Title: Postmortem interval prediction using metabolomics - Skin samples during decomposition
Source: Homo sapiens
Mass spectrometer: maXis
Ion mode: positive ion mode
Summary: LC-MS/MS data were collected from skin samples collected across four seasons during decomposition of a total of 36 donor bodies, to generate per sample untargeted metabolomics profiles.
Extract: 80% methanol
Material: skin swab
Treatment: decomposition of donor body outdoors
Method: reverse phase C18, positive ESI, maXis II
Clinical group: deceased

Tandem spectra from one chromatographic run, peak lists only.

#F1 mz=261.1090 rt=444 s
[245.2270,9]
[261.1080,100]

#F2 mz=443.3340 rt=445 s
[97.0657,6]
[109.0971,7]
[123.0843,5]
[131.0689,7]
[159.0872,6]
[169.0849,6]
[184.1284,4]
[189.1429,5]
[199.1757,5]
[206.1299,6]
[218.1703,4]
[229.1946,5]
[233.0752,5]
[259.2119,5]
[261.2512,4]
[262.2144,7]
[286.1874,6]
[301.0911,7]
[315.0964,4]
[339.3119,4]
[355.2981,4]
[367.3441,6]
[368.2743,5]
[377.2895,5]
[385.3231,10]
[386.3575,13]
[399.3389,6]
[403.3294,5]
[407.3021,8]
[408.3399,7]
[423.3380,5]
[424.3157,4]
[425.3238,9]
[427.3204,7]
[441.3206,26]
[443.3323,100]

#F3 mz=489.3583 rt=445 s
[95.0824,9]
[107.0832,12]
[141.0800,11]
[145.0139,9]
[165.0946,11]
[165.1319,10]
[167.1042,9]
[175.1197,9]
[175.1540,11]
[188.1474,10]
[191.1827,9]
[201.1297,8]
[213.1094,13]
[214.1212,18]
[231.1228,21]
[233.1219,9]
[255.1741,11]
[273.2241,9]
[318.2242,11]
[339.2637,18]
[347.2664,8]
[350.2358,10]
[383.3130,9]
[405.2531,12]
[411.3069,11]
[435.2693,9]
[445.3140,8]
[469.3238,9]
[469.3563,9]
[471.3438,70]
[472.3380,13]
[473.3479,14]
[486.3836,13]
[487.2619,15]
[487.3541,100]
[489.3630,31]

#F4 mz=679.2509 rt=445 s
[109.0919,3]
[151.1031,4]
[180.1409,3]
[189.1262,4]
[194.1380,4]
[211.1279,3]
[215.1315,8]
[227.1246,9]
[261.2186,4]
[261.2556,3]
[263.1583,3]
[277.2107,4]
[307.1799,4]
[309.2250,4]
[311.2231,5]
[321.2277,4]
[337.1017,38]
[338.1109,6]
[365.0759,10]
[365.1349,100]
[366.1024,7]
[366.1426,16]
[366.1865,4]
[367.1420,6]
[407.9427,4]
[414.1848,5]
[422.2526,4]
[491.3368,3]
[658.2518,4]
[663.3575,3]
[665.4938,4]
[675.4656,3]
[676.4285,6]
[677.2413,9]
[677.3990,8]
[677.4655,17]

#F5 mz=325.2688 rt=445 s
[97.0916,2]
[97.1050,5]
[111.1145,2]
[131.0786,2]
[136.1080,3]
[139.0669,3]
[165.1713,1]
[177.0564,4]
[183.1378,1]
[185.1565,2]
[193.1873,1]
[207.1011,1]
[213.1797,2]
[219.1302,2]
[224.1590,3]
[225.2533,3]
[243.1856,2]
[249.2666,2]
[252.1957,2]
[267.1649,2]
[267.2618,2]
[268.2561,2]
[307.2713,2]
[307.3095,3]
[308.2478,3]
[308.3039,2]
[309.2666,2]
[315.2990,1]
[322.8990,1]
[323.2086,2]
[325.2671,100]

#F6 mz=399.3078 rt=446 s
[111.1096,6]
[121.0999,7]
[125.1273,6]
[158.9704,5]
[163.1350,7]
[169.1487,7]
[175.1101,8]
[181.1223,9]
[189.1121,4]
[209.1474,5]
[211.1996,6]
[219.1786,6]
[221.1923,5]
[231.2139,4]
[237.1470,4]
[239.2383,8]
[242.1995,7]
[263.0767,5]
[271.1770,5]
[273.2282,6]
[326.1801,4]
[333.3027,7]
[337.2949,6]
[343.2372,7]
[353.3619,6]
[361.2914,5]
[365.3500,5]
[379.3193,16]
[380.2826,6]
[381.2459,7]
[381.3176,6]
[383.2591,5]
[383.3151,4]
[397.2909,43]
[397.3319,14]
[399.3082,100]

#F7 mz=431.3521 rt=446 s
[93.0715,9]
[94.0772,9]
[120.0170,11]
[135.1204,10]
[141.0139,9]
[141.1670,9]
[149.1349,19]
[151.1415,9]
[159.1105,15]
[169.1014,9]
[175.0875,12]
[175.1124,12]
[178.1216,9]
[189.1284,11]
[191.1730,9]
[213.1536,9]
[215.1727,18]
[238.7454,9]
[271.2098,8]
[273.1420,8]
[275.2557,12]
[275.2759,11]
[313.2926,9]
[367.3306,10]
[385.3345,10]
[393.3536,9]
[411.3189,9]
[411.3583,36]
[412.3615,10]
[413.3224,34]
[413.3702,17]
[414.3193,13]
[415.3477,8]
[428.3569,9]
[429.3199,19]
[429.3742,100]

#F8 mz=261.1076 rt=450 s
[178.3894,3]
[261.1100,100]

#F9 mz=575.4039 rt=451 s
[96.0913,45]
[99.0841,47]
[123.0353,40]
[133.0735,41]
[162.9669,40]
[172.9976,38]
[185.0528,39]
[188.9958,51]
[189.1133,76]
[206.1629,39]
[235.0016,100]
[261.0981,51]
[263.0008,85]
[275.0704,44]
[279.1998,45]
[281.1645,40]
[291.1826,42]
[294.2076,42]
[295.8504,42]
[296.2313,60]
[337.1096,98]
[345.1837,37]
[352.2372,38]
[365.1408,81]
[365.1729,36]
[365.1958,37]
[366.1247,53]
[385.3111,40]
[398.2991,38]
[439.3774,52]
[546.4767,38]
[555.3494,39]
[557.4612,40]
[573.1635,40]
[573.3671,58]
[573.3890,50]

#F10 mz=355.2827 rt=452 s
[95.0384,5]
[96.0562,7]
[109.0957,6]
[125.1303,11]
[133.0884,4]
[147.1213,6]
[175.1067,4]
[179.1808,7]
[183.1115,3]
[185.1546,5]
[191.1820,5]
[196.1909,4]
[212.2068,5]
[216.1493,4]
[233.1855,3]
[257.2896,1]
[279.2463,4]
[289.3007,4]
[293.1815,5]
[295.2951,5]
[307.3033,6]
[313.2397,3]
[313.2957,16]
[313.3858,5]
[317.2793,10]
[331.2248,6]
[331.3018,23]
[333.2915,8]
[337.2685,5]
[338.3123,8]
[349.3208,5]
[353.2474,3]
[353.2827,9]
[353.3106,4]
[355.2792,100]

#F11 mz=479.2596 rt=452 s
[99.0678,17]
[133.0907,33]
[163.1360,28]
[170.1083,33]
[171.0452,19]
[171.1200,30]
[177.0942,25]
[178.1659,24]
[189.1178,22]
[191.1073,16]
[195.1168,52]
[215.1080,23]
[223.2043,17]
[245.0932,16]
[297.2575,24]
[343.2555,16]
[352.1844,16]
[366.2577,19]
[367.1404,24]
[367.3405,20]
[379.2184,18]
[387.2372,18]
[399.3965,16]
[401.1270,17]
[413.3657,16]
[423.1857,46]
[423.3831,16]
[425.3412,18]
[443.3744,18]
[459.3404,22]
[460.2931,31]
[460.3573,24]
[463.3340,18]
[476.3148,28]
[477.3614,35]
[479.2609,100]

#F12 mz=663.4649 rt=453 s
[97.0978,7]
[127.0735,10]
[133.0785,7]
[155.1110,10]
[179.1041,9]
[195.0754,9]
[209.0837,8]
[221.1091,7]
[225.0680,8]
[233.0826,13]
[234.0881,8]
[239.1644,9]
[250.0984,7]
[252.1214,10]
[255.0963,8]
[267.1225,9]
[311.2271,7]
[325.1881,8]
[337.0899,21]
[365.0456,7]
[365.1310,7]
[373.2132,7]
[390.2694,7]
[409.2594,9]
[410.2792,11]
[419.2270,9]
[451.2962,11]
[463.2276,8]
[533.3037,7]
[536.3461,7]
[643.4623,7]
[645.3821,8]
[661.4286,23]
[661.4533,25]
[661.5192,8]
[663.4664,100]

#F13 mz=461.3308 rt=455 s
[97.0877,9]
[161.1241,9]
[168.0711,12]
[171.1173,21]
[177.1344,11]
[181.0702,9]
[181.0902,15]
[187.1494,11]
[203.1034,10]
[205.0788,10]
[243.1269,10]
[259.1573,10]
[261.2135,9]
[275.1670,13]
[285.2203,12]
[293.2839,10]
[296.2376,11]
[299.2666,13]
[300.2220,13]
[328.3079,14]
[334.2360,10]
[338.2968,10]
[366.2829,10]
[382.3445,13]
[397.3140,23]
[399.3210,12]
[401.2992,21]
[407.3077,17]
[415.3187,37]
[416.3151,10]
[441.3622,14]
[443.3089,100]
[444.2194,14]
[444.2901,13]
[444.3392,20]
[459.2992,15]

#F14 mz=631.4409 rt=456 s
[87.0452,14]
[127.0417,12]
[173.1097,12]
[175.1384,13]
[185.0742,15]
[191.0642,16]
[206.1221,11]
[233.2299,11]
[247.1649,12]
[249.1409,13]
[253.0695,12]
[255.1831,12]
[257.2316,14]
[264.2351,11]
[282.2334,13]
[283.0320,12]
[292.2596,11]
[305.1107,15]
[335.2094,12]
[336.2269,14]
[337.1137,35]
[337.2746,14]
[342.2196,13]
[349.2527,11]
[350.2540,10]
[371.2178,11]
[389.3022,13]
[396.2767,11]
[400.3674,11]
[605.2463,13]
[616.4395,11]
[628.5399,14]
[629.2952,11]
[629.3701,42]
[629.4420,76]
[631.4316,100]

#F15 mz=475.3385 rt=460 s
[95.0819,37]
[97.1048,35]
[116.8514,37]
[157.0845,43]
[173.0942,28]
[186.1354,28]
[189.1089,28]
[207.1414,27]
[216.1346,29]
[235.1558,29]
[237.1310,31]
[249.0918,30]
[259.1519,33]
[261.1422,42]
[283.2388,37]
[290.1391,41]
[313.2179,42]
[317.1573,31]
[317.1933,31]
[322.2667,34]
[411.3207,39]
[413.1363,30]
[414.3396,31]
[427.3319,34]
[429.3081,41]
[429.3517,29]
[438.2759,28]
[441.3807,43]
[455.3177,57]
[455.3540,73]
[457.3434,43]
[457.3716,33]
[472.3280,60]
[472.3608,75]
[473.3142,30]
[473.3649,100]

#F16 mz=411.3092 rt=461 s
[105.1386,1]
[111.1168,3]
[149.0886,2]
[151.1474,3]
[155.0005,2]
[167.1095,3]
[170.1121,2]
[171.1141,2]
[172.0836,2]
[175.1446,2]
[177.1001,2]
[177.1668,2]
[189.1710,3]
[215.1373,2]
[223.2162,2]
[228.1390,2]
[235.1401,2]
[238.0549,2]
[241.1733,2]
[277.2502,2]
[283.2103,2]
[299.8470,2]
[309.2729,2]
[317.2396,1]
[330.2869,2]
[331.2260,2]
[353.2527,2]
[372.3018,1]
[375.3285,2]
[383.3527,2]
[391.3426,2]
[392.2802,2]
[393.3297,4]
[395.3262,2]
[409.3052,3]
[411.3064,100]

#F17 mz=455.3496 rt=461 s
[109.1066,19]
[135.1066,15]
[163.1446,23]
[165.1303,15]
[170.1044,18]
[171.1015,27]
[173.1111,24]
[179.1422,19]
[192.1428,19]
[199.1489,16]
[227.1268,19]
[231.0931,23]
[231.2118,16]
[242.1133,15]
[253.1976,15]
[267.2576,19]
[289.2041,15]
[292.1388,18]
[293.2111,16]
[294.2135,14]
[297.1935,22]
[357.2650,18]
[359.2158,20]
[412.2847,15]
[416.2900,14]
[419.3051,22]
[428.3636,15]
[435.2924,15]
[437.2372,15]
[437.3362,98]
[438.3433,47]
[440.3750,15]
[441.3530,14]
[453.2734,18]
[453.3387,100]
[455.3445,87]

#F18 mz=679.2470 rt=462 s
[99.0813,5]
[111.1186,6]
[177.1147,5]
[206.0751,5]
[213.1520,5]
[218.1635,6]
[227.1331,5]
[253.1373,6]
[267.1545,5]
[295.2001,5]
[308.1866,5]
[309.2578,6]
[317.2248,5]
[329.1812,5]
[335.1486,5]
[336.2586,5]
[337.1044,45]
[338.1111,10]
[365.1346,100]
[365.9333,5]
[366.1410,25]
[367.1152,5]
[367.2407,9]
[381.2254,7]
[383.3175,9]
[385.1811,5]
[415.3441,7]
[433.3622,5]
[490.3296,8]
[504.4166,5]
[532.9839,5]
[536.8521,6]
[659.4658,5]
[660.5001,5]
[676.4329,12]
[677.4539,19]

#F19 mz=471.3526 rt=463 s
[105.0642,25]
[121.1056,12]
[135.1196,15]
[142.0538,22]
[147.0814,14]
[161.1312,14]
[163.9722,21]
[175.1467,16]
[189.0924,21]
[193.1626,17]
[205.1142,19]
[208.1949,18]
[221.1489,12]
[243.1544,14]
[243.2175,15]
[249.1174,15]
[271.1258,14]
[295.2357,22]
[319.1641,15]
[321.2107,14]
[326.2346,15]
[327.2153,13]
[329.2562,14]
[329.3037,12]
[409.2519,13]
[425.3400,30]
[427.3409,16]
[451.2531,17]
[451.3163,12]
[453.2346,15]
[453.3297,45]
[469.2776,17]
[469.3328,50]
[469.3699,16]
[469.4341,14]
[471.3503,100]

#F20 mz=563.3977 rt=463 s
[151.1079,13]
[157.1139,9]
[163.1094,10]
[165.0758,15]
[175.1456,10]
[181.0831,17]
[185.1607,17]
[191.1752,11]
[193.1056,12]
[207.0845,20]
[207.1367,100]
[208.1387,9]
[209.1210,12]
[213.1169,9]
[225.1152,9]
[249.1844,11]
[251.1040,13]
[251.1299,13]
[252.1361,10]
[266.1509,10]
[267.1158,14]
[268.1699,18]
[298.1425,55]
[299.1384,16]
[320.2328,15]
[365.1317,12]
[407.3088,10]
[409.2656,16]
[411.3213,11]
[411.3659,36]
[491.3363,14]
[515.3005,10]
[543.3780,10]
[561.3072,13]
[561.4129,18]
[561.4656,12]

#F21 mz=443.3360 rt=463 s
[95.0843,13]
[123.1116,9]
[125.1379,8]
[173.0756,8]
[189.1348,11]
[189.1650,8]
[191.1839,11]
[199.1006,11]
[227.0614,8]
[227.1871,8]
[229.1874,9]
[245.1579,8]
[247.1721,9]
[254.2490,9]
[282.2341,8]
[283.2366,10]
[285.2569,11]
[299.2544,10]
[311.2751,8]
[343.2010,10]
[383.3332,8]
[403.3277,9]
[405.3458,10]
[406.3282,10]
[423.3142,13]
[423.3497,14]
[424.3091,10]
[424.3693,9]
[425.3753,8]
[426.3362,13]
[427.2740,8]
[427.3522,16]
[441.2832,26]
[441.3322,36]
[441.3682,17]
[443.3305,100]

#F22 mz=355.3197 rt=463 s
[81.0723,46]
[96.0151,45]
[97.0992,97]
[105.0635,63]
[117.0802,27]
[128.9713,30]
[141.1322,38]
[151.1488,42]
[165.1277,41]
[177.1677,36]
[189.1174,40]
[193.1564,26]
[195.2060,28]
[211.1551,13]
[219.2123,28]
[228.1181,9]
[249.2212,41]
[271.1787,35]
[319.2779,50]
[331.3033,61]
[332.3069,34]
[336.3013,52]
[337.2162,34]
[337.2913,33]
[339.3309,23]
[353.2694,100]
[353.3058,39]

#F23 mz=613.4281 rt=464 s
[160.1133,21]
[161.0213,20]
[161.1009,21]
[163.1155,21]
[169.1247,29]
[173.1138,17]
[173.1341,36]
[183.1440,17]
[247.0593,21]
[256.1429,18]
[261.1859,21]
[265.2532,21]
[269.1569,19]
[277.2280,23]
[279.2311,21]
[280.2421,22]
[281.2345,31]
[295.2224,23]
[297.2251,18]
[297.2473,39]
[299.2454,25]
[300.2152,21]
[319.1997,21]
[319.2219,20]
[328.1913,19]
[357.2159,18]
[389.2639,23]
[396.3744,29]
[397.2769,22]
[537.2604,19]
[593.4647,18]
[595.4827,19]
[610.4304,24]
[611.3821,19]
[611.4371,32]
[613.4191,100]

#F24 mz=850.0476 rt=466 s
[181.1130,6]
[227.1305,6]
[245.9232,10]
[245.9445,6]
[248.9104,8]
[263.2330,7]
[299.9197,19]
[329.3004,9]
[351.2043,12]
[375.2144,8]
[382.3533,8]
[433.3307,7]
[447.2959,7]
[451.9598,10]
[471.8510,7]
[501.3126,7]
[507.3817,7]
[513.3017,7]
[543.9516,10]
[563.9603,11]
[615.2898,7]
[655.9467,9]
[675.9800,10]
[701.5176,9]
[800.4444,6]
[807.7972,9]
[807.8933,12]
[808.0073,100]
[808.9506,10]
[809.0076,18]
[809.0623,11]
[846.5989,12]
[847.4700,11]
[847.5106,9]
[847.6086,16]
[850.0476,41]

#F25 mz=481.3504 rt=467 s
[105.1138,2]
[125.1017,2]
[131.0713,2]
[133.0885,3]
[143.1097,2]
[163.1034,3]
[168.1289,1]
[171.0818,2]
[177.1542,2]
[189.1248,2]
[193.1144,1]
[195.1508,3]
[218.1181,1]
[229.1940,2]
[240.1854,1]
[241.1018,2]
[247.1696,2]
[255.0344,2]
[255.2381,1]
[257.1752,2]
[263.2313,2]
[271.2144,2]
[279.2281,2]
[285.2402,1]
[299.2543,2]
[318.2434,1]
[381.2942,2]
[433.3527,1]
[461.3592,2]
[463.3476,2]
[465.3512,1]
[478.3383,2]
[479.2691,2]
[479.3193,5]
[479.3635,3]
[481.3465,100]

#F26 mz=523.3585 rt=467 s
[83.0821,3]
[127.1495,5]
[145.1038,4]
[175.0949,5]
[183.1386,3]
[184.9659,5]
[195.1226,4]
[203.1352,4]
[204.1357,3]
[208.0794,3]
[208.1601,3]
[211.1008,5]
[227.1243,3]
[233.2291,5]
[239.2451,5]
[241.2133,3]
[245.1484,3]
[265.1864,4]
[267.0975,4]
[268.1051,4]
[283.0264,3]
[294.2160,3]
[310.2844,4]
[313.2582,4]
[337.1260,3]
[343.1865,3]
[351.2391,5]
[358.1639,3]
[404.3188,4]
[423.2433,3]
[470.4492,4]
[479.3188,3]
[481.3286,3]
[508.3946,3]
[521.3483,25]
[523.3536,100]

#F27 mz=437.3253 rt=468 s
[80.9552,6]
[121.0963,6]
[123.1191,7]
[133.0787,7]
[155.0960,7]
[163.1602,8]
[171.1033,6]
[173.1166,6]
[173.1363,12]
[189.1254,6]
[189.1676,6]
[193.1432,9]
[197.1355,9]
[201.1680,6]
[203.1815,12]
[222.1012,8]
[229.1825,9]
[231.1836,8]
[259.2350,8]
[271.1213,6]
[271.1447,6]
[296.1862,7]
[311.2763,55]
[312.2532,11]
[312.2755,17]
[316.2333,7]
[324.2851,13]
[325.2932,12]
[351.3016,7]
[365.3107,7]
[389.1884,6]
[405.3297,6]
[418.2607,6]
[435.2730,8]
[435.3374,14]
[437.3210,100]

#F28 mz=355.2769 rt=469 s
[113.0585,44]
[115.0776,83]
[121.1015,63]
[135.0746,57]
[147.1074,91]
[171.1196,48]
[177.1446,42]
[225.2228,44]
[228.1972,58]
[263.2171,78]
[283.2359,53]
[310.3193,32]
[313.2915,49]
[323.3388,54]
[331.3087,54]
[332.3111,59]
[335.2930,100]
[337.2604,59]
[353.2707,46]
[353.3122,62]

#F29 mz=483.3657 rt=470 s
[95.0880,9]
[111.1136,8]
[121.1029,9]
[125.0919,13]
[131.0941,10]
[163.0750,6]
[172.1035,8]
[173.1253,12]
[175.0780,10]
[189.1180,6]
[201.0881,10]
[201.1125,11]
[201.1570,8]
[227.1266,9]
[257.2313,8]
[263.1161,8]
[263.1686,9]
[264.2088,8]
[277.2238,8]
[283.1361,6]
[284.0135,8]
[285.1881,11]
[286.1747,7]
[308.2491,6]
[312.1765,8]
[339.2839,7]
[402.3958,6]
[409.2560,7]
[426.3036,8]
[432.3608,8]
[445.3710,10]
[449.3806,6]
[463.3757,7]
[463.4305,8]
[481.3503,100]
[483.3613,43]

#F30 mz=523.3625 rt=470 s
[108.0905,72]
[175.0919,52]
[177.0552,46]
[191.1359,40]
[195.1172,50]
[203.1452,67]
[223.1636,56]
[226.1881,39]
[227.1288,86]
[239.2815,36]
[241.1061,82]
[242.1372,44]
[245.1473,41]
[268.1461,44]
[278.2426,35]
[308.2151,41]
[321.9348,39]
[327.1188,34]
[336.2884,36]
[338.1966,36]
[365.1566,83]
[367.2442,54]
[449.2556,81]
[481.3375,80]
[482.3176,55]
[483.2879,44]
[483.3468,41]
[490.3110,70]
[501.1054,36]
[502.4217,40]
[503.3600,35]
[519.3698,58]
[521.2122,54]
[521.3101,70]
[521.3900,100]
[521.4987,46]
